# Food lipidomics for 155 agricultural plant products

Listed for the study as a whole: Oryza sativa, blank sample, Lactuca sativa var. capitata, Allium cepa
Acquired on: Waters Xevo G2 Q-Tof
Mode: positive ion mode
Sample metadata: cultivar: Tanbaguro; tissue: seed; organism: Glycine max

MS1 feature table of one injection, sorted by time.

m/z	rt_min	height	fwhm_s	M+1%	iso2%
171.1297	12.57	7.0e2	2	-	-
1019.9710	12.58	1.3e3	2	21	-
393.2899	12.58	5.4e2	3	-	-
338.3397	12.58	6.9e2	3	-	-
433.3255	12.58	5.6e2	2	-	-
901.8068	12.58	1.1e3	5	-	-
193.1449	12.59	9.4e2	2	-	-
872.7822	12.59	7.7e2	2	-	-
902.8258	12.59	7.3e2	2	-	-
260.1493	12.59	6.1e2	6	-	-
895.7455	12.59	5.4e2	3	-	-
149.0240	12.60	2.0e3	6	-	-
444.3994	12.60	8.8e2	2	-	-
328.2674	12.60	7.4e2	2	-	-
163.1333	12.60	5.7e2	2	-	-
171.1529	12.60	7.8e2	3	-	-
251.1823	12.61	1.8e3	3	-	-
1020.9546	12.61	5.7e2	2	-	-
253.1710	12.61	5.5e2	2	-	-
444.4103	12.61	8.0e2	5	-	-
187.0971	12.61	6.6e2	1	-	-
904.8259	12.61	6.4e2	3	-	-
899.7888	12.62	1.7e3	3	-	-
897.7338	12.62	5.4e2	2	-	-
183.1069	12.62	6.7e2	4	-	-
690.4919	12.62	5.6e2	2	-	-
413.2704	12.62	5.5e2	3	-	-
872.7720	12.63	1.3e3	3	-	-
193.1418	12.63	1.0e3	4	-	-
894.7498	12.63	9.5e2	6	-	-
873.7645	12.63	8.2e2	3	-	-
371.3141	12.63	7.7e2	8	-	-
155.1083	12.63	6.4e2	3	-	-
207.1611	12.63	5.8e2	3	-	-
309.2210	12.63	5.7e2	6	-	-
875.7861	12.63	1.2e3	3	-	-
899.8095	12.63	8.3e2	2	-	-
902.7457	12.64	6.5e2	2	-	-
894.7304	12.64	5.9e2	6	-	-
901.7989	12.64	8.4e2	2	-	-
205.0845	12.64	8.1e2	2	-	-
714.5211	12.65	7.4e2	2	-	-
241.1425	12.65	6.2e2	2	-	-
392.2850	12.65	2.1e3	10	23	-
1018.9844	12.65	7.1e2	2	-	-
209.1181	12.65	5.9e2	4	-	-
251.1869	12.65	1.7e3	3	-	-
225.1109	12.65	8.9e2	8	-	-
267.1510	12.65	5.6e2	3	-	-
151.1035	12.66	8.6e2	2	-	-
130.1590	12.66	6.4e2	1	-	-
898.7991	12.66	1.1e3	2	-	-
715.4973	12.66	5.7e2	2	-	-
129.1020	12.67	1.7e3	2	-	-
714.5058	12.67	1.0e3	6	-	-
420.3246	12.67	1.1e3	3	-	-
139.0500	12.67	8.5e2	1	-	-
211.1367	12.67	6.9e2	6	-	-
293.1767	12.67	5.4e2	2	-	-
123.0781	12.68	5.9e2	3	-	-
903.8187	12.68	6.3e2	2	-	-
207.1563	12.68	5.8e2	2	-	-
441.3030	12.68	5.7e2	3	-	-
185.1134	12.68	5.6e2	1	-	-
261.1533	12.68	5.4e2	2	-	-
188.9614	12.69	1.2e3	2	-	-
690.5063	12.69	5.9e2	5	-	-
201.1113	12.69	5.9e2	1	-	-
215.1265	12.69	6.9e2	4	-	-
183.0986	12.69	9.0e2	4	-	-
399.3513	12.69	6.4e2	2	-	-
141.0891	12.70	5.6e2	1	-	-
274.1643	12.70	6.8e2	5	-	-
251.1842	12.71	1.8e3	7	-	-
255.1587	12.71	7.6e2	3	-	-
241.1442	12.71	6.0e2	4	-	-
309.2282	12.71	8.0e2	2	-	-
171.0999	12.71	6.0e2	3	-	-
155.1088	12.72	7.9e2	2	-	-
428.3720	12.72	6.4e2	1	-	-
902.8288	12.72	5.8e2	2	-	-
279.1591	12.72	1.8e3	13	17	-
874.7810	12.72	8.2e2	2	-	-
239.1279	12.72	7.9e2	3	-	-
444.4188	12.72	6.8e2	2	-	-
188.9573	12.73	1.6e3	4	-	-
715.5110	12.73	7.7e2	3	-	-
478.3576	12.73	6.3e2	1	-	-
213.1108	12.73	7.6e2	5	-	-
901.7943	12.73	5.8e2	3	-	-
103.1108	12.74	1.3e3	3	-	-
896.7488	12.74	1.1e3	2	-	-
399.3359	12.74	7.7e2	2	-	-
329.0103	12.74	6.3e2	1	-	-
691.5099	12.74	6.1e2	2	-	-
171.1490	12.74	1.5e3	7	-	-
119.0914	12.74	5.7e2	3	-	-
169.1225	12.74	5.7e2	8	-	-
237.1681	12.74	5.5e2	3	-	-
157.0812	12.75	5.8e2	4	-	-
246.1696	12.75	5.4e2	2	-	-
199.1648	12.75	8.4e2	2	-	-
207.1620	12.75	8.0e2	3	-	-
130.1607	12.75	5.6e2	3	-	-
714.4974	12.76	1.2e3	3	-	-
690.5099	12.76	8.0e2	1	-	-
444.4032	12.76	7.7e2	3	-	-
309.2281	12.76	5.8e2	3	-	-
399.3463	12.76	5.7e2	2	-	-
103.1146	12.76	6.5e2	2	-	-
211.1333	12.76	9.9e2	6	-	-
193.1447	12.77	9.0e2	7	-	-
420.3264	12.77	8.2e2	1	-	-
182.1870	12.77	6.5e2	2	-	-
211.1302	12.77	1.6e3	2	-	-
413.2685	12.77	8.2e2	5	-	-
128.1066	12.77	5.6e2	2	-	-
199.0992	12.78	5.7e2	6	-	-
903.8254	12.78	9.8e2	2	-	-
151.0961	12.78	9.5e2	8	-	-
690.5028	12.78	9.1e2	1	43	-
872.7617	12.79	1.4e3	2	52	-
894.7577	12.79	9.9e2	1	-	-
896.7651	12.79	1.4e3	3	-	-
902.7982	12.79	1.0e3	2	-	-
195.1216	12.79	9.2e2	7	-	-
229.1477	12.79	6.6e2	4	-	-
111.0824	12.79	7.0e2	3	-	-
139.0446	12.79	6.8e2	1	-	-
205.0922	12.79	5.9e2	2	-	-
153.0932	12.79	5.8e2	2	-	-
714.5029	12.80	1.3e3	7	39	-
690.5136	12.80	8.9e2	3	-	-
271.1568	12.80	8.0e2	3	-	-
253.1412	12.80	5.8e2	5	-	-
209.1176	12.80	5.7e2	4	-	-
211.1411	12.81	1.0e3	2	-	-
260.1521	12.81	7.3e2	3	-	-
269.1390	12.81	5.5e2	3	-	-
119.0916	12.81	7.3e2	3	-	-
114.0897	12.81	6.3e2	2	-	-
288.1801	12.81	6.1e2	4	-	-
211.0965	12.81	5.6e2	3	-	-
419.3230	12.82	9.0e2	2	-	-
262.0486	12.82	6.0e2	2	-	-
904.7485	12.82	5.9e2	2	-	-
171.1495	12.82	1.2e3	6	-	-
239.1265	12.82	8.4e2	2	-	-
129.1033	12.83	1.4e3	8	-	-
167.1066	12.83	9.7e2	2	-	-
895.7571	12.83	1.4e3	3	-	-
141.0901	12.83	7.7e2	4	-	-
130.1555	12.83	6.1e2	2	-	-
234.0557	12.83	1.3e3	2	-	-
211.1340	12.83	1.0e3	2	-	-
213.1518	12.83	6.7e2	4	-	-
197.1158	12.84	9.1e2	4	-	-
245.1413	12.84	6.3e2	1	-	-
171.0972	12.84	6.2e2	3	-	-
228.1969	12.84	1.9e3	10	-	-
123.0809	12.84	7.0e2	4	-	-
190.9577	12.85	1.6e3	2	-	-
874.7580	12.85	1.4e3	2	-	-
279.1611	12.85	1.4e3	5	-	-
229.1441	12.85	9.6e2	4	-	-
871.7308	12.85	9.3e2	2	-	-
902.7285	12.85	6.7e2	3	-	-
241.1408	12.85	6.6e2	2	-	-
255.1247	12.85	6.6e2	2	-	-
201.1142	12.85	6.3e2	4	-	-
541.8645	12.85	1.3e3	2	-	-
171.1020	12.85	7.5e2	4	-	-
185.1171	12.85	6.9e2	3	-	-
117.0899	12.85	5.9e2	2	-	-
513.8399	12.85	5.6e2	2	-	-
165.0926	12.86	8.8e2	1	-	-
905.7548	12.86	6.8e2	4	-	-
879.7326	12.86	5.5e2	3	-	-
919.7101	12.86	5.4e2	4	-	-
227.1276	12.86	1.8e3	8	-	-
111.0789	12.86	9.1e2	2	-	-
193.1424	12.86	6.7e2	3	-	-
272.1456	12.87	6.4e2	2	-	-
251.1859	12.87	1.4e3	3	-	-
244.1579	12.87	7.8e2	3	-	-
213.1121	12.87	7.4e2	4	-	-
188.9592	12.87	1.5e3	13	-	-
149.0245	12.87	1.1e3	5	-	-
901.7312	12.87	7.0e2	2	-	-
225.1154	12.87	6.6e2	2	-	-
293.1963	12.87	6.1e2	1	-	-
153.0881	12.87	5.8e2	3	-	-
782.5587	12.88	6.4e2	1	-	-
269.1395	12.88	6.3e2	6	-	-
211.1336	12.88	9.9e2	2	-	-
714.5132	12.88	8.3e2	2	58	-
274.1714	12.88	5.8e2	4	-	-
197.1560	12.88	5.6e2	2	-	-
239.1276	12.89	9.5e2	2	-	-
283.1515	12.89	8.6e2	2	-	-
690.5058	12.89	9.1e2	5	-	-
716.5271	12.89	6.7e2	2	-	-
197.1189	12.89	6.6e2	8	-	-
267.1573	12.89	5.9e2	5	-	-
209.1173	12.90	6.7e2	5	-	-
253.1419	12.90	6.5e2	3	-	-
114.0909	12.90	6.0e2	1	-	-
288.1854	12.90	5.4e2	4	-	-
156.0790	12.90	9.6e2	5	-	-
149.0220	12.90	5.6e2	3	-	-
139.0734	12.91	8.0e2	3	-	-
121.1199	12.91	5.9e2	3	-	-
193.1478	12.91	5.5e2	5	-	-
227.1283	12.91	1.9e3	4	-	-
123.0836	12.91	6.9e2	3	-	-
201.1172	12.91	5.9e2	3	-	-
257.1345	12.91	5.7e2	4	-	-
237.1474	12.92	6.4e2	2	-	-
155.1087	12.93	9.3e2	2	-	-
253.1453	12.93	7.1e2	9	-	-
139.0504	12.93	8.6e2	6	-	-
213.1118	12.93	8.2e2	3	-	-
141.0947	12.93	6.4e2	2	-	-
166.9575	12.94	6.4e2	2	-	-
241.1421	12.94	5.8e2	2	-	-
207.1605	12.94	5.7e2	1	-	-
213.1170	12.94	8.5e2	6	-	-
267.1233	12.94	7.8e2	1	-	-
151.0991	12.94	6.3e2	3	-	-
211.1031	12.94	5.8e2	2	-	-
171.1514	12.95	8.7e2	4	-	-
229.1479	12.95	1.0e3	4	-	-
211.0987	12.95	8.9e2	3	-	-
288.1820	12.95	6.7e2	7	-	-
195.1010	12.96	1.0e3	3	-	-
123.0791	12.96	7.1e2	7	-	-
199.1340	12.96	6.5e2	3	-	-
244.1530	12.96	6.0e2	7	-	-
243.1257	12.96	5.8e2	3	-	-
225.1109	12.97	1.3e3	6	12	-
167.1095	12.97	8.9e2	7	-	-
228.1952	12.97	7.9e2	2	-	-
714.5040	12.97	7.0e2	3	47	-
201.1174	12.97	6.6e2	2	-	-
195.1265	12.97	8.4e2	3	-	-
260.1550	12.97	6.7e2	3	-	-
246.1719	12.98	8.4e2	8	-	-
171.1036	12.98	7.2e2	10	-	-
157.0874	12.99	1.0e3	3	-	-
782.5680	12.99	6.1e2	4	-	-
101.0623	12.99	8.8e2	3	-	-
267.1579	12.99	8.4e2	2	-	-
213.1130	12.99	7.6e2	1	-	-
201.1130	12.99	6.3e2	2	-	-
123.0824	13.00	1.1e3	3	-	-
255.1629	13.00	7.9e2	2	-	-
197.1173	13.00	8.0e2	10	-	-
186.0421	13.00	6.1e2	3	-	-
117.0934	13.01	7.0e2	1	-	-
171.1542	13.01	6.6e2	2	-	-
217.1097	13.01	5.5e2	2	-	-
149.9320	13.02	1.9e3	5	-	-
215.1330	13.02	6.7e2	3	-	-
269.1358	13.02	6.4e2	2	-	-
391.2807	13.02	8.2e2	5	-	-
139.0748	13.02	6.2e2	4	-	-
288.1763	13.02	5.9e2	3	-	-
171.0997	13.02	9.5e2	4	-	-
251.1288	13.02	6.3e2	2	-	-
304.1737	13.02	5.7e2	4	-	-
137.0967	13.03	5.6e2	2	-	-
283.1562	13.03	7.1e2	1	-	-
201.1091	13.03	6.5e2	2	-	-
225.1465	13.03	6.5e2	2	-	-
262.1650	13.03	6.4e2	7	-	-
251.1246	13.03	5.4e2	6	-	-
183.1003	13.04	1.2e3	3	-	-
228.1979	13.04	1.1e3	5	-	-
157.0840	13.04	8.1e2	2	-	-
195.1244	13.04	6.5e2	2	-	-
139.0457	13.04	6.4e2	2	-	-
265.1513	13.04	5.5e2	1	-	-
255.1604	13.04	8.0e2	9	-	-
243.1236	13.04	6.4e2	4	-	-
251.1869	13.05	9.2e2	3	-	-
171.1550	13.05	8.7e2	2	-	-
111.0848	13.05	8.1e2	5	-	-
153.0925	13.05	7.2e2	2	-	-
187.0974	13.06	5.6e2	3	-	-
186.0461	13.06	5.4e2	5	-	-
121.1225	13.06	9.0e2	3	-	-
239.1647	13.06	5.6e2	2	-	-
285.1717	13.06	5.4e2	2	-	-
155.1044	13.07	7.6e2	3	-	-
193.1486	13.07	5.6e2	3	-	-
251.1311	13.07	6.3e2	2	-	-
244.1496	13.07	6.0e2	2	-	-
211.1342	13.08	1.6e3	5	-	-
205.0816	13.08	6.6e2	3	-	-
213.1506	13.08	6.2e2	7	-	-
101.0585	13.08	9.5e2	1	-	-
237.1568	13.08	8.2e2	3	-	-
109.0671	13.08	5.6e2	2	-	-
139.0451	13.09	1.1e3	1	-	-
248.1517	13.09	7.2e2	1	-	-
187.1007	13.09	6.8e2	1	-	-
251.1793	13.09	1.1e3	2	-	-
171.1502	13.09	8.8e2	4	-	-
165.0923	13.09	8.2e2	2	-	-
257.1328	13.09	7.6e2	1	-	-
171.0953	13.09	8.1e2	1	-	-
274.1640	13.10	7.4e2	7	-	-
185.0772	13.10	5.8e2	2	-	-
171.1070	13.10	5.5e2	2	-	-
156.0769	13.10	9.1e2	3	-	-
255.1565	13.10	8.3e2	2	-	-
271.1462	13.11	6.3e2	1	-	-
147.9842	13.11	6.2e2	2	-	-
171.1019	13.11	9.6e2	2	-	-
251.1280	13.11	8.0e2	1	-	-
190.9591	13.12	1.4e3	29	-	-
187.0964	13.12	8.7e2	6	-	-
244.1574	13.12	8.3e2	2	-	-
267.1218	13.12	8.0e2	1	-	-
288.1844	13.12	7.9e2	8	-	-
239.1161	13.12	6.3e2	2	-	-
276.1793	13.12	5.7e2	3	-	-
113.0639	13.12	5.6e2	2	-	-
195.0975	13.13	6.9e2	3	-	-
185.1207	13.13	8.0e2	4	-	-
149.0253	13.13	5.7e2	5	-	-
239.1599	13.13	5.5e2	4	-	-
230.1459	13.14	5.5e2	2	-	-
139.0521	13.15	1.2e3	3	-	-
260.1483	13.15	9.7e2	14	-	-
269.1411	13.15	9.4e2	5	-	-
251.1883	13.15	8.2e2	6	-	-
272.1460	13.15	7.0e2	2	-	-
276.1357	13.15	5.7e2	2	-	-
391.2836	13.15	6.4e2	8	-	-
156.0769	13.15	5.4e2	1	-	-
225.1103	13.16	9.2e2	3	-	-
101.0601	13.16	6.1e2	4	-	-
225.1130	13.16	1.0e3	21	-	-
271.1577	13.16	7.9e2	5	-	-
244.1553	13.16	7.7e2	6	-	-
262.1659	13.16	6.4e2	3	-	-
290.1621	13.16	7.2e2	2	-	-
119.0907	13.16	7.1e2	7	-	-
239.1313	13.16	5.8e2	3	-	-
213.1118	13.17	1.1e3	5	-	-
155.1032	13.17	6.0e2	2	-	-
213.1474	13.17	9.1e2	5	-	-
276.1848	13.17	7.8e2	2	-	-
267.1260	13.17	7.1e2	2	-	-
714.5057	13.17	5.5e2	2	-	-
253.1432	13.18	9.2e2	3	-	-
153.0928	13.18	6.5e2	5	-	-
246.1666	13.18	5.9e2	2	-	-
171.1485	13.19	1.0e3	6	-	-
185.1171	13.19	8.0e2	7	-	-
185.0870	13.19	5.7e2	2	-	-
211.0972	13.19	1.0e3	9	-	-
255.1570	13.20	7.5e2	3	-	-
137.1006	13.20	5.8e2	4	-	-
269.1361	13.21	8.9e2	2	-	-
274.1642	13.21	6.7e2	6	-	-
243.1251	13.22	6.9e2	9	-	-
237.1483	13.22	6.7e2	7	-	-
167.1081	13.23	1.1e3	12	-	-
246.1696	13.23	8.1e2	4	28	-
262.1635	13.23	7.9e2	4	-	-
255.1629	13.23	7.4e2	8	-	-
276.1807	13.23	6.6e2	3	-	-
260.1502	13.23	1.1e3	9	-	-
234.1322	13.23	6.9e2	4	-	-
267.1223	13.23	6.0e2	6	-	-
197.1552	13.23	5.7e2	2	-	-
129.1038	13.24	1.1e3	7	-	-
229.1434	13.24	1.1e3	10	-	-
209.1191	13.24	8.9e2	5	-	-
257.1415	13.24	7.5e2	3	-	-
199.1315	13.24	6.2e2	2	-	-
244.1612	13.24	5.9e2	6	-	-
241.1421	13.24	5.5e2	3	-	-
173.1194	13.25	8.8e2	2	-	-
245.1410	13.25	8.1e2	15	-	-
185.0826	13.25	6.6e2	4	-	-
145.9849	13.25	9.8e2	4	-	-
187.0999	13.25	7.5e2	5	-	-
251.1829	13.27	8.4e2	4	-	-
181.0886	13.27	7.0e2	5	-	-
276.1433	13.27	6.2e2	7	-	-
195.1114	13.27	5.6e2	4	-	-
193.1229	13.28	8.9e2	4	-	-
151.0977	13.28	7.1e2	7	-	-
199.0955	13.28	5.9e2	6	-	-
262.1677	13.29	8.5e2	3	-	-
239.1289	13.29	1.0e3	3	-	-
127.0755	13.29	5.9e2	4	-	-
